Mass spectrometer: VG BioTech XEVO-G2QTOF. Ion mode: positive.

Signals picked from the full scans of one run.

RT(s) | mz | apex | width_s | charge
143 | 169.975 | 3.2e2 | 2 | -
143 | 182.979 | 1.8e2 | 2 | -
143 | 171.994 | 1.7e2 | 1 | -
144 | 169.045 | 2.3e2 | 2 | -
144 | 182.081 | 1.4e2 | 3 | -
144 | 158.114 | 2.3e2 | 2 | -
144 | 112.018 | 1.7e2 | 2 | -
144 | 419.119 | 2.0e2 | 3 | -
144 | 156.964 | 1.4e2 | 3 | -
144 | 169.048 | 3.4e2 | 1 | -
145 | 202.106 | 3.3e2 | 3 | -
145 | 169.973 | 1.9e2 | 5 | -
145 | 299.138 | 2.0e2 | 3 | -
145 | 419.132 | 1.6e2 | 3 | -
145 | 154.991 | 1.5e2 | 5 | -
145 | 182.986 | 3.1e2 | 3 | -
145 | 258.075 | 1.3e2 | 3 | -
146 | 158.077 | 1.9e2 | 3 | -
146 | 252.145 | 3.1e2 | 3 | -
146 | 171.990 | 2.4e2 | 4 | -
146 | 157.132 | 1.5e2 | 2 | -
146 | 299.146 | 1.3e2 | 3 | -
147 | 707.168 | 1.6e2 | 3 | -
147 | 481.206 | 3.3e2 | 2 | 1
147 | 158.081 | 3.1e2 | 8 | -
147 | 142.120 | 2.2e2 | 7 | -
147 | 155.033 | 1.5e2 | 3 | -
147 | 733.158 | 1.4e2 | 3 | -
147 | 177.051 | 1.4e2 | 5 | -
147 | 129.053 | 1.3e2 | 6 | -
148 | 353.090 | 3.0e2 | 2 | 1
148 | 748.171 | 1.4e2 | 3 | -
148 | 708.197 | 1.4e2 | 5 | -
148 | 102.013 | 1.4e2 | 6 | -
148 | 341.062 | 3.7e2 | 3 | -
148 | 135.045 | 2.9e2 | 5 | -
148 | 727.227 | 2.1e2 | 3 | -
148 | 157.050 | 2.0e2 | 5 | -
148 | 516.227 | 1.8e2 | 3 | -
149 | 308.089 | 3.1e2 | 8 | -
149 | 193.068 | 3.0e2 | 5 | -
149 | 321.145 | 2.9e2 | 5 | -
149 | 393.057 | 2.5e2 | 4 | -
149 | 396.119 | 2.3e2 | 4 | -
149 | 327.100 | 2.2e2 | 6 | -
149 | 139.036 | 2.1e2 | 5 | -
149 | 357.107 | 1.8e2 | 4 | -
149 | 497.110 | 1.6e2 | 5 | -
149 | 763.112 | 1.4e2 | 5 | -
151 | 111.019 | 4.2e2 | 6 | -
151 | 689.167 | 4.0e2 | 6 | -
151 | 181.048 | 3.3e2 | 4 | -
151 | 193.072 | 1.9e2 | 4 | -
151 | 111.044 | 1.9e2 | 5 | -
151 | 391.048 | 1.7e2 | 5 | -
151 | 281.104 | 1.5e2 | 4 | -
151 | 708.169 | 1.5e2 | 6 | -
151 | 157.045 | 1.3e2 | 6 | -
152 | 182.983 | 2.4e2 | 4 | -
152 | 409.019 | 1.5e2 | 5 | -
152 | 240.159 | 1.3e2 | 2 | -
152 | 148.059 | 1.7e2 | 2 | -
153 | 130.006 | 3.2e2 | 8 | -
153 | 141.957 | 2.8e2 | 5 | -
153 | 705.176 | 2.6e2 | 1 | -
153 | 341.067 | 1.9e2 | 1 | -
153 | 207.048 | 2.3e2 | 2 | -
153 | 341.061 | 2.2e2 | 3 | -
153 | 387.201 | 1.6e2 | 6 | -
153 | 113.963 | 2.3e2 | 2 | -
153 | 709.176 | 1.6e2 | 1 | -
153 | 96.961 | 1.3e2 | 4 | -
153 | 141.962 | 1.7e2 | 1 | -
154 | 110.018 | 2.9e2 | 7 | -
154 | 355.110 | 2.6e2 | 1 | -
154 | 143.040 | 1.8e2 | 2 | -
154 | 182.988 | 1.6e2 | 5 | -
154 | 153.126 | 1.4e2 | 1 | -
154 | 202.950 | 3.8e2 | 2 | -
154 | 707.168 | 3.7e2 | 1 | -
154 | 105.069 | 2.1e2 | 3 | -
154 | 98.985 | 1.3e2 | 1 | -
154 | 169.085 | 2.6e2 | 2 | -
154 | 154.989 | 2.4e2 | 3 | -
154 | 707.191 | 2.3e2 | 1 | -
154 | 295.059 | 1.3e2 | 1 | -
154 | 342.213 | 3.6e2 | 4 | -
154 | 130.048 | 2.2e2 | 8 | -
154 | 112.017 | 1.8e2 | 1 | -
154 | 122.098 | 1.3e2 | 3 | -
154 | 110.021 | 3.3e2 | 3 | -
154 | 139.038 | 2.3e2 | 2 | -
154 | 705.156 | 1.6e2 | 1 | -
154 | 167.109 | 1.3e2 | 3 | -
155 | 186.956 | 2.9e2 | 2 | -
155 | 111.022 | 2.7e2 | 4 | -
155 | 135.101 | 1.9e2 | 4 | -
155 | 89.506 | 1.5e2 | 9 | -
155 | 98.983 | 1.2e2 | 6 | -
155 | 169.977 | 4.2e2 | 4 | -
155 | 691.172 | 3.0e2 | 2 | -
155 | 102.012 | 1.8e2 | 3 | -
156 | 168.063 | 1.6e2 | 1 | -
156 | 709.205 | 4.0e2 | 2 | -
156 | 182.984 | 2.8e2 | 13 | -
156 | 113.962 | 1.8e2 | 1 | -
156 | 193.064 | 1.4e2 | 2 | -
156 | 138.051 | 1.4e2 | 2 | -
156 | 375.096 | 1.3e2 | 2 | -
156 | 186.957 | 3.8e2 | 2 | -
156 | 130.051 | 2.4e2 | 2 | -
156 | 710.197 | 2.3e2 | 2 | -
156 | 130.009 | 2.1e2 | 1 | -
156 | 113.059 | 1.7e2 | 1 | -
156 | 169.972 | 2.2e2 | 1 | -
156 | 171.990 | 2.2e2 | 3 | -
157 | 115.074 | 1.7e2 | 2 | -
157 | 447.107 | 1.7e2 | 1 | -
157 | 499.127 | 2.3e2 | 2 | -
157 | 710.208 | 1.8e2 | 4 | -
157 | 707.181 | 2.5e2 | 1 | -
157 | 158.115 | 2.5e2 | 2 | -
157 | 691.178 | 2.5e2 | 4 | 1
157 | 171.994 | 3.2e2 | 2 | -
157 | 156.964 | 1.9e2 | 2 | -
157 | 113.963 | 1.8e2 | 9 | -
157 | 112.017 | 1.5e2 | 3 | -
158 | 148.058 | 2.0e2 | 7 | -
158 | 89.506 | 1.4e2 | 1 | -
158 | 692.192 | 1.3e2 | 1 | -
158 | 128.946 | 1.3e2 | 2 | -
158 | 325.073 | 3.3e2 | 4 | -
158 | 158.122 | 1.6e2 | 2 | -
158 | 705.167 | 1.4e2 | 3 | -
158 | 156.103 | 3.3e2 | 2 | -
158 | 182.986 | 1.7e2 | 5 | -
159 | 147.066 | 2.4e2 | 3 | -
159 | 157.050 | 2.3e2 | 5 | -
159 | 391.030 | 2.1e2 | 8 | -
159 | 763.104 | 3.6e2 | 5 | -
159 | 193.069 | 3.6e2 | 4 | -
159 | 760.104 | 1.8e2 | 4 | -
159 | 98.059 | 1.3e2 | 3 | -
159 | 139.042 | 1.3e2 | 5 | -
161 | 394.054 | 3.3e2 | 5 | -
161 | 707.161 | 2.1e2 | 5 | -
161 | 377.094 | 1.6e2 | 8 | -
161 | 111.044 | 1.3e2 | 6 | -
161 | 188.957 | 1.2e2 | 4 | -
162 | 288.016 | 4.1e2 | 8 | -
162 | 135.044 | 4.0e2 | 5 | -
162 | 1116.226 | 3.7e2 | 8 | -
162 | 335.079 | 3.2e2 | 7 | -
162 | 707.190 | 3.1e2 | 8 | -
162 | 551.124 | 3.0e2 | 6 | -
162 | 601.093 | 2.3e2 | 5 | -
162 | 516.121 | 1.6e2 | 6 | -
162 | 1061.288 | 1.6e2 | 3 | -
162 | 370.115 | 1.3e2 | 4 | -
163 | 392.150 | 3.9e2 | 4 | -
163 | 1471.318 | 3.0e2 | 6 | 1
163 | 747.159 | 2.8e2 | 9 | 1
163 | 733.172 | 1.2e2 | 7 | -
164 | 397.063 | 2.2e2 | 9 | -
164 | 692.209 | 2.1e2 | 7 | -
164 | 747.143 | 2.0e2 | 11 | 1
164 | 728.690 | 1.6e2 | 6 | -
164 | 761.092 | 1.5e2 | 9 | -
165 | 517.137 | 3.4e2 | 8 | -
165 | 454.018 | 1.9e2 | 4 | -
166 | 689.172 | 2.3e2 | 7 | -
166 | 130.050 | 3.1e2 | 8 | -
166 | 447.109 | 2.8e2 | 8 | -
166 | 325.087 | 2.4e2 | 2 | -
166 | 705.161 | 1.7e2 | 5 | -
166 | 498.009 | 1.6e2 | 5 | -
166 | 169.979 | 1.5e2 | 8 | -
167 | 425.075 | 1.7e2 | 3 | -
167 | 102.015 | 1.6e2 | 3 | -
167 | 409.028 | 1.4e2 | 8 | -
167 | 202.949 | 2.4e2 | 4 | -
167 | 171.988 | 1.5e2 | 4 | -
168 | 162.055 | 3.3e2 | 4 | -
168 | 707.172 | 2.2e2 | 7 | -
170 | 413.141 | 2.4e2 | 4 | -
170 | 154.991 | 1.9e2 | 5 | -
170 | 112.015 | 1.4e2 | 4 | -
170 | 153.089 | 1.9e2 | 5 | -
170 | 308.083 | 1.3e2 | 4 | -
170 | 449.035 | 1.2e2 | 4 | -
170 | 370.094 | 1.2e2 | 3 | -
170 | 344.112 | 3.7e2 | 2 | -
170 | 113.965 | 1.4e2 | 3 | -
171 | 177.053 | 2.8e2 | 2 | -
171 | 137.059 | 2.4e2 | 3 | -
171 | 294.131 | 1.8e2 | 4 | -
171 | 140.069 | 1.4e2 | 2 | -
171 | 151.037 | 1.3e2 | 1 | -
171 | 177.056 | 2.2e2 | 3 | -
171 | 354.094 | 1.9e2 | 2 | -
